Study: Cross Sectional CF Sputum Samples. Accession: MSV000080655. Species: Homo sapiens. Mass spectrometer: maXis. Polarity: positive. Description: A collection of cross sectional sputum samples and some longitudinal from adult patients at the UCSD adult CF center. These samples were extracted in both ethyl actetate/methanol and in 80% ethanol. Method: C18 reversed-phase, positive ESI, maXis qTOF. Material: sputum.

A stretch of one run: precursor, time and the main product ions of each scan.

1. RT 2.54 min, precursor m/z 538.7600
101.0578 / 13; 127.0863 / 29; 155.0813 / 66; 197.9298 / 14; 209.0938 / 15; 227.0964 / 24; 229.0946 / 13; 244.1293 / 100; 245.1234 / 15; 252.1359 / 14
335.1502 / 13; 349.1854 / 17; 349.2189 / 14; 367.1829 / 14; 381.2338 / 13; 396.8663 / 14; 415.0414 / 13; 425.8963 / 14; 455.8194 / 13; 458.8037 / 13
462.2323 / 17; 466.2770 / 13; 478.2452 / 23; 480.1538 / 14; 487.1882 / 13; 495.9237 / 14; 526.7486 / 13; 534.2574 / 19

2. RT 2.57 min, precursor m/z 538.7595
101.0699 / 19; 127.0862 / 36; 147.0791 / 44; 148.0627 / 19; 155.0809 / 59; 198.1229 / 21; 230.0887 / 22; 244.1279 / 100; 245.1306 / 28; 246.1408 / 18
252.1256 / 21; 266.1170 / 18; 289.1335 / 21; 323.1302 / 19; 335.1694 / 35; 349.2264 / 17; 357.1390 / 18; 389.6836 / 17; 390.3235 / 18; 409.1657 / 33
414.6933 / 19; 431.1845 / 21; 436.2810 / 17; 442.7240 / 23; 454.1912 / 19; 478.2574 / 26; 487.1884 / 18; 535.2784 / 23

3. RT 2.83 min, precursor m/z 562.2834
116.0680 / 13; 127.0929 / 15; 146.1005 / 15; 147.0753 / 13; 155.0816 / 17; 182.0065 / 13; 187.0671 / 13; 213.1198 / 17; 244.1281 / 100; 245.1124 / 33
252.1422 / 23; 266.1100 / 28; 267.1196 / 16; 309.1034 / 12; 310.1673 / 15; 322.1769 / 13; 325.1530 / 13; 327.1563 / 14; 335.1718 / 19; 341.1781 / 18
349.1911 / 24; 407.2269 / 15; 447.2244 / 13; 451.2609 / 12; 514.2460 / 13; 527.2708 / 32; 534.7138 / 13; 562.2878 / 23

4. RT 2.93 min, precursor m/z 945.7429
204.0821 / 14; 241.0784 / 9; 244.1301 / 29; 336.1993 / 9; 347.6970 / 14; 354.1773 / 11; 423.7249 / 12; 495.7601 / 15; 529.2246 / 11; 549.1140 / 9
595.1519 / 9; 611.2144 / 10; 612.3260 / 12; 620.7861 / 13; 644.2382 / 15; 644.2987 / 9; 647.6991 / 12; 694.4006 / 11; 729.2427 / 9; 760.0807 / 13
781.6332 / 14; 831.2668 / 10; 853.2241 / 10; 913.7932 / 12; 924.9201 / 10; 928.7208 / 9; 943.3906 / 9; 943.9799 / 100

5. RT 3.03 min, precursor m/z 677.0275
84.0438 / 20; 155.0801 / 28; 183.1524 / 47; 195.1146 / 17; 211.1400 / 27; 226.1197 / 36; 252.1288 / 22; 291.9532 / 15; 299.1695 / 21; 344.1929 / 16
347.6971 / 22; 348.1897 / 26; 349.1859 / 30; 396.2212 / 100; 396.7249 / 59; 397.2249 / 19; 450.2342 / 18; 458.7578 / 16; 459.2348 / 19; 465.7115 / 15
476.2206 / 15; 497.2773 / 16; 501.7766 / 16; 514.2522 / 18; 548.3351 / 19; 565.2993 / 15; 597.3312 / 19; 598.3307 / 18

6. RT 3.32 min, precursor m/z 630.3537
116.0679 / 15; 132.1761 / 15; 187.1132 / 21; 187.1921 / 17; 188.0671 / 26; 202.1362 / 15; 205.0891 / 16; 267.1469 / 18; 279.1353 / 100; 279.1741 / 27
280.1341 / 22; 309.6895 / 27; 317.2365 / 16; 337.1408 / 15; 344.7315 / 17; 358.2130 / 18; 358.7145 / 24; 406.7428 / 36; 424.2603 / 22; 451.7633 / 16
455.7611 / 15; 490.7918 / 49; 521.3128 / 20; 536.0290 / 15; 544.2783 / 29; 565.2869 / 16; 574.8676 / 16; 630.3513 / 30

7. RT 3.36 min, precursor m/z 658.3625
178.2232 / 6; 227.2871 / 6; 254.9969 / 7; 266.1487 / 8; 279.1332 / 100; 280.1341 / 11; 338.1963 / 18; 349.1879 / 6; 386.7180 / 21; 387.2240 / 11
387.7243 / 10; 400.8965 / 7; 421.2601 / 6; 435.2538 / 11; 435.7470 / 7; 447.2222 / 9; 470.7655 / 6; 481.2876 / 14; 482.2997 / 8; 483.7740 / 12
484.2708 / 10; 494.3892 / 6; 504.2848 / 14; 544.2809 / 6; 579.3505 / 9; 589.1297 / 6; 641.3275 / 15; 658.3575 / 14

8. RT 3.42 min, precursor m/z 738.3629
102.0555 / 13; 173.0933 / 9; 174.1068 / 10; 195.1124 / 12; 204.1390 / 10; 214.0963 / 11; 250.1251 / 13; 282.2189 / 10; 318.1573 / 11; 326.1747 / 10
358.1539 / 10; 390.2016 / 13; 395.3074 / 11; 397.2489 / 11; 425.2298 / 11; 426.1014 / 10; 502.8671 / 10; 564.4332 / 10; 592.0228 / 11; 625.2415 / 9
635.2125 / 10; 667.3282 / 11; 668.3354 / 12; 692.2895 / 10; 720.3427 / 13; 720.3954 / 16; 722.3442 / 17; 738.3675 / 100

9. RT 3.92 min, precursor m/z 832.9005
78.0160 / 9; 136.0732 / 12; 145.0975 / 14; 159.0901 / 9; 184.0500 / 12; 229.1544 / 100; 230.1549 / 11; 231.1647 / 10; 321.1427 / 11; 339.2312 / 11
366.9352 / 12; 379.2103 / 9; 413.0268 / 12; 468.0127 / 10; 527.9902 / 14; 534.0094 / 12; 583.3026 / 39; 589.2930 / 10; 622.1038 / 10; 681.8990 / 11
719.3446 / 10; 733.9523 / 9; 752.6176 / 11; 753.3322 / 14; 758.2970 / 14; 779.4305 / 13; 809.9345 / 11; 829.4331 / 11

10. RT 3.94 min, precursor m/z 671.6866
84.0837 / 11; 106.0541 / 13; 136.0804 / 11; 139.0274 / 13; 172.1060 / 12; 187.1065 / 14; 199.1089 / 11; 212.1450 / 27; 235.0969 / 12; 244.1187 / 11
253.1301 / 13; 263.1364 / 100; 264.1440 / 34; 278.1788 / 14; 310.7544 / 11; 315.2103 / 11; 336.0714 / 11; 369.2158 / 13; 375.6995 / 16; 388.9263 / 15
468.2835 / 12; 472.2410 / 13; 568.7958 / 12; 569.2937 / 13; 648.7917 / 13; 652.2700 / 19; 657.4180 / 11; 668.9570 / 13

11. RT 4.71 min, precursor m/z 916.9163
217.1323 / 88; 238.0662 / 86; 261.1249 / 97; 435.2437 / 58; 466.8270 / 76; 550.6245 / 92; 596.9138 / 53; 597.3024 / 58; 605.8594 / 74; 620.1821 / 89
638.9512 / 68; 673.7275 / 62; 705.9139 / 53; 720.6842 / 67; 725.3560 / 62; 730.7897 / 67; 741.8480 / 82; 754.7358 / 62; 789.8751 / 100; 794.6704 / 94
803.8311 / 77; 825.5225 / 56; 836.8992 / 55; 861.4782 / 61; 872.8642 / 82; 879.0125 / 59; 881.9382 / 53; 884.6797 / 82

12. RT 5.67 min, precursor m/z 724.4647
120.0854 / 9; 122.9848 / 11; 134.0152 / 8; 134.9989 / 8; 173.1012 / 11; 186.0810 / 9; 186.9335 / 11; 197.1670 / 11; 201.1253 / 12; 202.0426 / 13
228.0487 / 10; 230.1037 / 9; 277.0363 / 13; 282.9706 / 8; 310.2642 / 9; 329.1795 / 10; 340.2390 / 10; 437.1911 / 100; 438.2003 / 18; 439.2217 / 10
456.0062 / 10; 491.0572 / 10; 494.1898 / 9; 521.3332 / 9; 543.3294 / 10; 618.8062 / 13; 620.6669 / 9; 669.0243 / 10

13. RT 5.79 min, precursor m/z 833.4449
143.1192 / 11; 152.0072 / 10; 191.0766 / 9; 215.1331 / 8; 222.0278 / 10; 249.0792 / 10; 256.0897 / 9; 257.1247 / 7; 274.0630 / 9; 274.1388 / 9
309.2495 / 9; 314.8258 / 7; 324.1422 / 11; 331.1227 / 8; 356.9247 / 8; 366.8210 / 8; 368.8493 / 8; 383.0096 / 8; 419.2394 / 12; 421.2485 / 7
432.6675 / 9; 437.1931 / 100; 438.1895 / 27; 439.2005 / 12; 453.2637 / 9; 466.6805 / 12; 598.3566 / 8; 717.0325 / 9

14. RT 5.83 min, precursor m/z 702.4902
150.1067 / 7; 158.0266 / 7; 164.9481 / 6; 184.0741 / 17; 187.1323 / 5; 203.0984 / 6; 262.9724 / 6; 284.1227 / 6; 288.2909 / 100; 289.2918 / 20
290.3043 / 5; 300.1897 / 9; 312.1198 / 5; 321.0258 / 6; 337.1080 / 7; 338.2880 / 6; 349.2195 / 6; 367.0415 / 8; 372.7124 / 6; 374.0953 / 7
390.2731 / 6; 395.7471 / 5; 420.7885 / 6; 437.2010 / 7; 523.8291 / 6; 573.1151 / 7; 605.0335 / 5; 607.3339 / 7

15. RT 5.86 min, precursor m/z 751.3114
149.0151 / 14; 160.9413 / 12; 176.0643 / 18; 187.9435 / 19; 201.0947 / 17; 211.0159 / 16; 237.0676 / 12; 258.1526 / 12; 282.8608 / 16; 306.8635 / 16
309.0578 / 12; 330.8774 / 12; 338.1036 / 14; 367.0083 / 12; 377.0116 / 15; 387.0985 / 12; 410.2246 / 14; 419.2383 / 14; 437.1912 / 100; 438.1969 / 21
459.8824 / 15; 470.7399 / 14; 541.9735 / 15; 595.9144 / 12; 601.8446 / 17; 630.4180 / 13; 636.7729 / 12; 732.8663 / 12

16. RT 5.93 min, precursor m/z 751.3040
121.1005 / 9; 136.0782 / 12; 162.0575 / 10; 224.2580 / 10; 235.1153 / 10; 245.0733 / 10; 251.0502 / 11; 259.8958 / 11; 276.0875 / 15; 302.8851 / 12
303.1585 / 12; 336.1226 / 10; 337.1096 / 10; 350.0440 / 10; 364.9084 / 10; 371.1935 / 11; 409.0208 / 9; 437.1920 / 100; 437.2488 / 10; 438.1953 / 20
439.2001 / 10; 451.9780 / 11; 487.8817 / 10; 510.7930 / 10; 531.0048 / 10; 558.8787 / 10; 627.3011 / 13; 695.0068 / 12

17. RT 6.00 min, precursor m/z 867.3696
50.0156 / 4; 132.9862 / 4; 172.0383 / 4; 173.0410 / 3; 173.1171 / 4; 198.9996 / 4; 243.1383 / 4; 248.8094 / 3; 261.0829 / 4; 279.1479 / 3
337.1328 / 3; 358.9104 / 5; 369.1242 / 4; 371.2278 / 4; 418.9016 / 5; 437.1861 / 6; 452.6586 / 4; 453.1639 / 100; 453.2763 / 4; 454.1729 / 24
455.1662 / 11; 456.1706 / 3; 632.2348 / 4; 689.0346 / 4; 713.7625 / 4; 721.3881 / 4; 740.8134 / 4; 754.1945 / 4

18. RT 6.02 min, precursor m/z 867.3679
104.1062 / 4; 135.0021 / 3; 292.8878 / 3; 325.1920 / 4; 335.0086 / 3; 399.1828 / 3; 434.9784 / 4; 437.1958 / 12; 451.8234 / 3; 453.1654 / 100
453.9563 / 5; 454.1697 / 25; 455.1632 / 21; 455.2258 / 7; 487.0702 / 3; 507.1026 / 3; 516.8271 / 4; 564.4621 / 3; 579.0261 / 3; 585.9927 / 3
605.5317 / 3; 606.6868 / 3; 651.8496 / 3; 773.7504 / 3; 778.0086 / 4; 801.0944 / 3

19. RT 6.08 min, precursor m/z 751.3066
93.0668 / 5; 100.9459 / 6; 157.0582 / 5; 178.9083 / 7; 201.1675 / 6; 208.0630 / 6; 215.1359 / 6; 223.0123 / 5; 281.7279 / 6; 291.1345 / 6
337.0997 / 12; 340.1765 / 6; 341.2700 / 6; 355.2328 / 6; 368.9676 / 6; 420.3798 / 7; 436.4966 / 6; 437.1921 / 100; 438.0971 / 8; 438.1915 / 27
438.3509 / 5; 454.1655 / 5; 455.1955 / 10; 486.0697 / 5; 501.0009 / 6; 623.1355 / 6; 632.2397 / 5; 748.9897 / 7

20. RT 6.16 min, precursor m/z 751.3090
95.1137 / 11; 167.0428 / 11; 184.0797 / 9; 200.8970 / 9; 206.7576 / 15; 212.1056 / 9; 286.0925 / 10; 337.1059 / 38; 338.1079 / 15; 338.3072 / 18
339.1105 / 9; 361.9335 / 12; 362.2778 / 9; 416.9308 / 9; 428.2503 / 9; 432.1261 / 12; 437.1908 / 100; 438.1959 / 59; 438.8091 / 12; 451.7879 / 11
465.0759 / 10; 490.3394 / 10; 506.8246 / 9; 595.0692 / 9; 607.1368 / 9; 621.1573 / 9; 733.9903 / 12; 739.0562 / 9

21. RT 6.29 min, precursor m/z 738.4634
139.0793 / 12; 143.1313 / 12; 184.0800 / 12; 199.1822 / 13; 217.1500 / 11; 247.0070 / 14; 261.1155 / 11; 281.1915 / 13; 309.0752 / 15; 323.1604 / 21
324.1427 / 12; 324.2527 / 13; 333.0106 / 17; 338.1160 / 12; 341.1825 / 14; 345.9764 / 13; 391.3537 / 13; 394.9366 / 12; 437.1940 / 100; 438.1955 / 40
454.8360 / 12; 455.0140 / 11; 474.9285 / 12; 487.2635 / 12; 500.0767 / 16; 605.0675 / 12; 616.1642 / 11; 622.9481 / 11

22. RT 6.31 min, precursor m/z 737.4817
184.0777 / 12; 203.0897 / 10; 254.9302 / 11; 297.0873 / 10; 323.1649 / 10; 323.2233 / 14; 323.2591 / 11; 325.1956 / 11; 327.9978 / 13; 356.0731 / 10
383.8353 / 16; 437.1942 / 100; 438.1944 / 70; 439.2147 / 20; 440.2140 / 11; 457.2173 / 10; 466.9989 / 14; 558.6772 / 11; 565.8657 / 14; 622.0252 / 11
622.2955 / 12; 660.1641 / 14; 670.0743 / 13; 671.1553 / 14; 676.0568 / 14; 691.1086 / 10; 719.5054 / 11; 735.5536 / 14

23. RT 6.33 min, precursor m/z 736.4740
119.0833 / 10; 133.0849 / 16; 164.9299 / 9; 171.1712 / 9; 184.0781 / 9; 270.9686 / 9; 298.9265 / 8; 322.2637 / 11; 323.2375 / 9; 324.2497 / 8
345.0854 / 9; 346.0204 / 9; 379.3848 / 11; 404.8505 / 7; 427.1857 / 7; 437.1921 / 100; 437.2665 / 12; 438.1930 / 31; 439.1851 / 11; 439.2160 / 17
519.1841 / 10; 534.1108 / 8; 549.4913 / 9; 558.0239 / 8; 558.8930 / 8; 591.5588 / 7; 621.1427 / 8; 679.7417 / 8

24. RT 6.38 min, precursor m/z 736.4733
86.1101 / 11; 129.1063 / 17; 150.0090 / 16; 176.0586 / 14; 184.0696 / 16; 185.0710 / 19; 191.0741 / 15; 197.1950 / 13; 223.1461 / 12; 270.1609 / 12
319.0054 / 14; 320.2138 / 11; 321.2391 / 15; 322.2768 / 13; 323.1660 / 11; 324.1566 / 15; 325.1596 / 10; 337.1404 / 16; 364.1798 / 11; 368.8113 / 10
418.2593 / 11; 437.1929 / 100; 438.1921 / 40; 438.2514 / 13; 439.1883 / 12; 444.8472 / 15; 542.0699 / 15; 610.3152 / 15

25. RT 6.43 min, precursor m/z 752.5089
180.8282 / 4; 184.0746 / 4; 185.0685 / 4; 215.1363 / 5; 254.1881 / 5; 286.1702 / 4; 302.0835 / 4; 311.1301 / 4; 323.1485 / 6; 337.1037 / 12
337.2794 / 5; 338.1176 / 4; 338.3018 / 36; 339.3065 / 6; 340.3047 / 4; 351.8470 / 4; 435.1653 / 4; 437.1931 / 100; 438.0920 / 4; 438.1942 / 36
439.2021 / 11; 440.2071 / 6; 470.9986 / 5; 472.1728 / 4; 538.9601 / 4; 606.2220 / 5; 612.5475 / 4; 624.1246 / 4

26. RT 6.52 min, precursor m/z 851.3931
184.0826 / 5; 263.1366 / 6; 303.0239 / 5; 304.3681 / 4; 324.1569 / 4; 328.7544 / 5; 364.9810 / 4; 395.7547 / 4; 407.1861 / 5; 422.9113 / 5
434.2740 / 4; 434.7505 / 4; 435.6588 / 4; 436.2149 / 5; 437.1931 / 100; 437.2644 / 4; 438.1970 / 51; 438.4848 / 5; 439.1967 / 11; 475.1753 / 6
483.2259 / 5; 486.8246 / 4; 542.3141 / 4; 547.2573 / 4; 572.2108 / 4; 583.0418 / 5; 601.8881 / 4; 732.9412 / 5

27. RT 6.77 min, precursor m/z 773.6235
86.1029 / 20; 146.9812 / 17; 147.9855 / 14; 184.0741 / 100; 231.1033 / 15; 259.1661 / 16; 270.1483 / 18; 285.1557 / 15; 338.2843 / 18; 416.9478 / 16
427.9180 / 18; 452.7949 / 14; 459.2448 / 18; 477.9704 / 16; 488.2779 / 17; 499.8636 / 17; 502.3289 / 15; 521.3977 / 13; 524.2432 / 18; 544.3372 / 21
556.8373 / 13; 577.2629 / 13; 578.7445 / 15; 590.2339 / 17; 597.2837 / 15; 655.2858 / 14; 670.3528 / 14; 730.1298 / 15

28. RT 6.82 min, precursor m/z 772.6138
104.1041 / 18; 146.9858 / 15; 184.0720 / 100; 184.9033 / 16; 185.0771 / 25; 186.0566 / 17; 193.0547 / 13; 249.1546 / 18; 270.9751 / 14; 277.2151 / 14
304.7009 / 15; 332.9666 / 14; 415.2237 / 15; 423.9213 / 13; 482.2515 / 15; 502.5063 / 15; 504.1609 / 13; 537.2441 / 17; 542.2551 / 14; 544.3331 / 16
545.8021 / 15; 615.0685 / 13; 636.9927 / 14; 647.5068 / 15; 678.1307 / 15; 685.0385 / 14; 711.5287 / 14; 735.1489 / 15

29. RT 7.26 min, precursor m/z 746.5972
83.0824 / 12; 90.9750 / 12; 104.1102 / 15; 135.0044 / 14; 165.0474 / 12; 184.0740 / 100; 185.0783 / 24; 190.8047 / 13; 203.0867 / 13; 283.2249 / 13
328.7541 / 14; 351.3025 / 20; 364.2671 / 14; 385.2640 / 20; 386.2497 / 12; 387.3075 / 13; 394.9639 / 12; 405.1345 / 12; 407.1237 / 12; 437.1950 / 12
446.8789 / 12; 465.2381 / 13; 469.0716 / 12; 497.8870 / 12; 568.8770 / 14; 603.5438 / 15; 605.5492 / 13; 706.4737 / 12

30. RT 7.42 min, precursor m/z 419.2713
95.0873 / 12; 96.9243 / 8; 107.0576 / 8; 112.0468 / 10; 119.0898 / 10; 123.1149 / 8; 135.1106 / 10; 152.9941 / 9; 155.0147 / 10; 160.1149 / 11
162.0551 / 7; 171.0672 / 8; 206.1093 / 13; 238.0323 / 12; 243.1167 / 7; 244.0133 / 9; 246.0235 / 8; 279.0219 / 7; 283.2583 / 9; 293.1427 / 7
300.7371 / 13; 323.2445 / 6; 333.1734 / 8; 335.1794 / 10; 337.2206 / 6; 363.1751 / 9; 385.0160 / 8; 419.2758 / 100

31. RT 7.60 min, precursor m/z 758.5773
96.0437 / 14; 98.9803 / 13; 133.0848 / 15; 158.0816 / 11; 158.9272 / 14; 183.9233 / 15; 184.0726 / 100; 185.0736 / 15; 258.8169 / 14; 270.9652 / 13
325.2240 / 12; 339.2940 / 21; 343.2405 / 13; 362.9137 / 14; 365.3073 / 15; 369.2656 / 12; 392.0140 / 16; 420.3188 / 11; 425.2197 / 14; 443.2510 / 16
459.2211 / 13; 461.1999 / 14; 463.1957 / 13; 515.4763 / 12; 518.2920 / 12; 591.3700 / 14; 734.9653 / 14; 758.5739 / 12

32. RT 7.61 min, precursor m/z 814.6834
86.0954 / 6; 104.1082 / 7; 140.0302 / 7; 146.9810 / 14; 153.1221 / 7; 159.1254 / 8; 184.0726 / 100; 185.0735 / 10; 187.8997 / 8; 202.0314 / 6
204.0823 / 6; 208.0025 / 6; 264.2598 / 6; 283.2919 / 7; 337.2729 / 6; 366.2872 / 6; 391.4005 / 6; 461.2001 / 6; 492.1902 / 8; 551.4970 / 7
555.2849 / 7; 574.4238 / 7; 612.7783 / 7; 628.5142 / 7; 629.5372 / 8; 660.6952 / 9; 720.0118 / 7; 759.5383 / 9

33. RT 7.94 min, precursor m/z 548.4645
88.0735 / 18; 119.0852 / 16; 124.9389 / 16; 135.0007 / 17; 136.1173 / 13; 140.0698 / 15; 150.0842 / 15; 162.0497 / 32; 173.0198 / 16; 187.9373 / 13
188.0218 / 14; 190.9581 / 16; 196.9880 / 14; 210.0517 / 19; 211.0266 / 18; 219.1725 / 77; 220.1798 / 25; 220.9712 / 14; 244.2644 / 14; 270.2785 / 99
271.2802 / 34; 289.2883 / 21; 301.8337 / 13; 334.9676 / 14; 366.9497 / 13; 403.2391 / 15; 438.1962 / 13; 548.4613 / 100

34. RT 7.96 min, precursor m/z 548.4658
88.0743 / 18; 90.9768 / 11; 100.0232 / 11; 125.1324 / 13; 137.0514 / 12; 165.8501 / 11; 167.0375 / 12; 176.0680 / 10; 178.0238 / 10; 184.0714 / 10
203.1148 / 9; 217.9617 / 12; 219.1743 / 93; 220.1750 / 22; 234.0221 / 10; 252.1539 / 9; 270.2794 / 100; 271.2803 / 17; 272.2820 / 10; 288.2858 / 13
301.8547 / 13; 318.1534 / 10; 339.3006 / 10; 514.4112 / 10; 525.1569 / 12; 530.4776 / 14; 545.3604 / 10; 548.4688 / 68

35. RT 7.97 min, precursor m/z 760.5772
86.0952 / 8; 104.1039 / 5; 125.0000 / 9; 164.0034 / 7; 184.0723 / 100; 185.0723 / 11; 185.1004 / 8; 197.0468 / 7; 204.0820 / 6; 221.0690 / 7
232.8891 / 6; 264.2594 / 6; 271.2792 / 7; 290.9376 / 6; 345.2807 / 6; 352.2080 / 6; 366.1319 / 7; 375.9807 / 6; 416.9953 / 7; 427.8921 / 7
436.8287 / 6; 436.9367 / 7; 454.0635 / 6; 497.1413 / 5; 550.4882 / 6; 618.5632 / 8; 688.1108 / 6; 760.5828 / 13

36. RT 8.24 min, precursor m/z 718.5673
86.0989 / 13; 89.0606 / 13; 119.9960 / 10; 125.0013 / 10; 133.0873 / 14; 177.1074 / 8; 184.0732 / 100; 184.1027 / 12; 185.0760 / 20; 218.9225 / 11
221.1311 / 9; 245.0887 / 8; 270.9749 / 11; 282.2753 / 8; 283.8405 / 10; 287.2771 / 8; 290.8767 / 9; 302.0345 / 13; 327.2129 / 8; 339.2897 / 10
342.9613 / 11; 409.4187 / 9; 494.0613 / 9; 505.2164 / 8; 695.4467 / 12; 700.5516 / 12; 716.5522 / 9; 718.5745 / 14

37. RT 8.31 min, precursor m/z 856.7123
123.0817 / 14; 132.9838 / 14; 136.1523 / 19; 140.0747 / 20; 146.1024 / 12; 146.9797 / 13; 178.8444 / 14; 184.0733 / 100; 207.9941 / 12; 321.1211 / 13
345.0111 / 14; 353.9973 / 14; 366.1395 / 12; 380.8997 / 18; 391.2504 / 12; 420.8688 / 15; 473.1354 / 13; 524.9019 / 13; 530.1754 / 12; 538.3036 / 12
539.0464 / 12; 726.4956 / 12; 759.1646 / 13; 769.7451 / 14; 794.5961 / 16; 796.6149 / 33; 815.5956 / 12; 842.7854 / 14

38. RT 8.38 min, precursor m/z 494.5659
84.0800 / 8; 133.0893 / 6; 135.0042 / 7; 153.9742 / 8; 165.0702 / 6; 167.0368 / 6; 177.1133 / 7; 184.0742 / 6; 185.1086 / 5; 196.1299 / 5
208.1375 / 8; 242.2865 / 6; 255.1393 / 7; 258.1647 / 6; 266.1047 / 5; 270.3109 / 6; 283.1802 / 11; 305.2456 / 5; 323.3554 / 5; 334.1608 / 7
363.1634 / 5; 364.1667 / 7; 373.0876 / 5; 380.1901 / 8; 431.3822 / 6; 437.2028 / 6; 477.8214 / 6; 494.5681 / 100

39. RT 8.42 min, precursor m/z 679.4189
105.1086 / 3; 125.0016 / 3; 133.0850 / 4; 135.0020 / 3; 184.0717 / 31; 185.0751 / 6; 202.9850 / 3; 222.1201 / 4; 273.1231 / 3; 323.1834 / 4
324.1878 / 5; 325.1815 / 6; 325.2137 / 3; 349.2083 / 5; 353.2607 / 4; 356.8615 / 3; 391.4442 / 4; 393.7918 / 4; 410.3413 / 4; 435.1819 / 3
435.2137 / 3; 491.2554 / 3; 508.1689 / 4; 527.3107 / 4; 538.4757 / 3; 669.8091 / 3; 674.9412 / 4; 679.4172 / 100

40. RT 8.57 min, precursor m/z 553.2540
99.1266 / 11; 107.0863 / 8; 119.0831 / 8; 133.0640 / 9; 135.0042 / 22; 135.0770 / 10; 137.0886 / 8; 152.0071 / 8; 153.1292 / 8; 164.9271 / 7
202.1130 / 9; 214.1514 / 8; 218.9283 / 10; 226.0475 / 7; 264.1285 / 7; 282.3152 / 8; 293.0811 / 7; 299.3456 / 7; 311.3643 / 10; 320.2275 / 8
327.1804 / 8; 337.1471 / 9; 339.1577 / 10; 348.9845 / 7; 419.1870 / 12; 469.2259 / 10; 550.6141 / 7; 553.2535 / 100

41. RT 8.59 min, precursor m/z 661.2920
659.2865 / 100; 661.2900 / 11

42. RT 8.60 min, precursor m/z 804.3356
95.0856 / 9; 124.0886 / 10; 124.9991 / 10; 134.9997 / 10; 140.1125 / 11; 148.0861 / 11; 163.0917 / 17; 164.1190 / 8; 165.1166 / 12; 166.0937 / 19
167.0416 / 54; 167.0993 / 10; 167.1249 / 10; 168.0369 / 34; 168.0750 / 13; 184.0724 / 100; 185.0788 / 15; 197.0023 / 8; 208.0000 / 9; 236.1772 / 11
250.1345 / 8; 283.2729 / 9; 638.3059 / 10; 659.2877 / 72; 660.2979 / 54; 661.2998 / 19; 679.2981 / 9; 680.3219 / 8

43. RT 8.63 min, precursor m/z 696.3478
184.0730 / 9; 185.0898 / 10; 219.2080 / 9; 259.1652 / 10; 267.0884 / 9; 337.0310 / 9; 337.2643 / 11; 337.6733 / 9; 393.0870 / 12; 394.0871 / 24
469.1293 / 9; 517.4234 / 10; 525.1806 / 19; 538.3595 / 12; 544.4003 / 9; 553.2467 / 10; 581.1322 / 10; 581.2433 / 85; 582.2401 / 39; 583.2401 / 20
584.2576 / 13; 637.3012 / 87; 638.3084 / 36; 647.2840 / 10; 659.2845 / 100; 660.2881 / 20; 680.3427 / 10; 693.2889 / 10

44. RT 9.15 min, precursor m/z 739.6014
119.0876 / 8; 133.1008 / 8; 146.9823 / 11; 184.0733 / 100; 284.0952 / 10; 298.0368 / 9; 312.8325 / 8; 337.1039 / 9; 338.0948 / 14; 343.9450 / 9
363.1370 / 8; 370.2594 / 8; 381.2985 / 41; 382.3106 / 14; 385.2366 / 20; 401.2303 / 10; 405.2102 / 9; 423.3482 / 8; 448.2074 / 10; 494.5609 / 13
516.6547 / 9; 535.5355 / 10; 575.4719 / 10; 675.3531 / 8; 679.4619 / 10; 680.4876 / 11; 683.5662 / 9; 737.4246 / 10

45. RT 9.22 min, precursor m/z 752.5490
83.0896 / 13; 95.0827 / 11; 102.8987 / 11; 115.0782 / 11; 132.0891 / 11; 146.9770 / 17; 157.1006 / 11; 161.9640 / 11; 184.0728 / 100; 185.0800 / 11
186.0728 / 11; 307.3031 / 17; 312.0209 / 11; 337.2672 / 13; 337.2896 / 20; 339.2910 / 20; 361.2713 / 16; 363.2842 / 13; 373.2146 / 11; 385.2615 / 20
386.2778 / 17; 389.3007 / 11; 549.4841 / 11; 569.4566 / 11; 609.5145 / 26; 694.4388 / 13; 740.5917 / 15; 750.4433 / 11

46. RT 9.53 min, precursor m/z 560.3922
135.0756 / 9; 137.1304 / 10; 151.0753 / 35; 168.0370 / 24; 179.0684 / 28; 180.0656 / 9; 184.8812 / 14; 190.9550 / 9; 197.0807 / 100; 198.0816 / 23
215.0895 / 11; 236.1290 / 11; 239.0903 / 28; 242.8524 / 9; 257.1028 / 10; 260.9475 / 9; 274.1579 / 11; 279.1208 / 12; 297.2885 / 9; 399.2173 / 9
447.2544 / 11; 448.2555 / 36; 449.2720 / 11; 451.2241 / 21; 500.3791 / 10; 503.3332 / 16; 558.3759 / 11; 560.3881 / 45

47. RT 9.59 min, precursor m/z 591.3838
83.0877 / 6; 92.9824 / 9; 133.0847 / 8; 142.9503 / 9; 151.1529 / 9; 158.9597 / 8; 168.1054 / 9; 181.0455 / 7; 184.0741 / 8; 240.1437 / 8
295.0856 / 7; 310.3015 / 7; 310.9891 / 7; 328.1916 / 6; 331.1550 / 7; 378.2660 / 8; 405.1819 / 7; 413.1962 / 7; 461.2432 / 11; 466.2079 / 7
479.2641 / 14; 480.2701 / 7; 481.2560 / 7; 517.3143 / 7; 535.3098 / 11; 581.7117 / 7; 588.5521 / 19; 591.3864 / 100

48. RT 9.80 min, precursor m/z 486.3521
95.0854 / 15; 147.1108 / 11; 168.0717 / 12; 176.0636 / 10; 184.8866 / 11; 185.8908 / 17; 189.0864 / 14; 194.1225 / 14; 204.0676 / 11; 204.9033 / 14
216.9266 / 13; 249.0598 / 14; 254.9896 / 12; 262.1051 / 22; 263.1034 / 10; 271.0955 / 11; 284.1583 / 17; 286.3171 / 11; 305.1355 / 14; 311.0307 / 13
337.1796 / 12; 361.1830 / 13; 374.2278 / 72; 375.2301 / 23; 392.2336 / 10; 473.3228 / 10; 483.5443 / 18; 486.3564 / 100

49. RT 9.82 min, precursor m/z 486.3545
82.9410 / 6; 148.0239 / 6; 163.0790 / 7; 167.0692 / 7; 167.1070 / 8; 181.0797 / 7; 184.8837 / 11; 238.0690 / 8; 262.1009 / 14; 263.1056 / 8
278.1192 / 7; 280.3083 / 6; 284.8127 / 6; 287.3008 / 8; 354.1209 / 7; 361.1850 / 6; 361.2379 / 8; 374.2292 / 80; 374.2944 / 14; 375.2347 / 14
376.8718 / 7; 377.1883 / 6; 388.1701 / 7; 404.7382 / 7; 431.3600 / 7; 466.1867 / 7; 483.5379 / 9; 486.3531 / 100

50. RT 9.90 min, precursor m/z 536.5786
130.0634 / 11; 139.0508 / 10; 140.0700 / 13; 162.0145 / 11; 168.0952 / 12; 176.0628 / 10; 184.8867 / 12; 198.8677 / 9; 204.9890 / 9; 206.8890 / 12
216.0290 / 10; 237.0547 / 9; 239.9344 / 12; 246.0701 / 11; 256.7963 / 12; 283.2893 / 15; 284.2971 / 32; 335.2301 / 13; 337.1071 / 14; 342.2361 / 9
404.2703 / 9; 419.7441 / 10; 437.9098 / 11; 456.4687 / 9; 492.5537 / 10; 495.2949 / 11; 534.4589 / 10; 536.5820 / 100

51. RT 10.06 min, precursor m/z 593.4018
89.0568 / 12; 97.0633 / 12; 121.0629 / 13; 135.1151 / 12; 143.8907 / 13; 147.0484 / 12; 193.0463 / 20; 213.0750 / 29; 214.0788 / 14; 229.0672 / 13
231.0877 / 11; 244.0132 / 11; 250.1250 / 12; 268.8162 / 11; 328.3466 / 17; 337.0890 / 12; 377.2269 / 12; 421.2619 / 26; 422.2526 / 15; 479.2634 / 16
481.2745 / 22; 499.8224 / 12; 531.3711 / 16; 533.3854 / 24; 534.3788 / 26; 591.3837 / 59; 591.4548 / 12; 593.4008 / 100
